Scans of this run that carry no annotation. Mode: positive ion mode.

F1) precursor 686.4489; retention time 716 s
417.2407	6
649.4117	4
670.7731	4
671.1136	6
683.3727	6
684.4532	4
686.4501	100

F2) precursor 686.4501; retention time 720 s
423.2695	7
475.2921	4
591.3707	4
649.4229	4
671.1180	6
683.4464	4
686.4518	100

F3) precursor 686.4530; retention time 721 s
365.7260	4
670.7866	6
671.1205	12
671.4724	6
683.3773	4
686.4509	100

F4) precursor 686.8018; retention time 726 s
380.2420	4
409.2692	6
525.3563	4
686.8024	100

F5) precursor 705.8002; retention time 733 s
510.3235	4
551.3087	4
576.5034	14
641.5079	5
649.4124	4
690.1335	4
705.8020	100

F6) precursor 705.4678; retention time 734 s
481.3134	6
568.3707	6
575.4954	6
576.5038	31
577.5139	8
649.4116	6
690.4672	7
690.8033	8
702.4689	6
705.4659	100

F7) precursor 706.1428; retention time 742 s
438.7928	6
467.3152	7
576.5138	17
704.5072	9
706.1478	100

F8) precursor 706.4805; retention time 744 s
577.5082	5
607.3900	5
703.4742	4
704.5041	7
706.4835	100

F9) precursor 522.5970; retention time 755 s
270.3177	2
522.5971	100

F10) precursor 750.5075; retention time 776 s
148.9975	100
167.0074	9
467.2542	11
468.2567	6
469.2694	10
599.5019	7
601.5202	35
602.5249	12
621.4885	11
622.4886	8
623.5001	66
624.5063	22
625.5150	9
725.4926	5
746.4811	7
747.4945	40
748.5035	5
750.5122	36

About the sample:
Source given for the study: food metagenome
Acquired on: maXis
Sample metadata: method: dilution 1x; material: orchard view cherry
Data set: GFOP - subsets - Qemistree
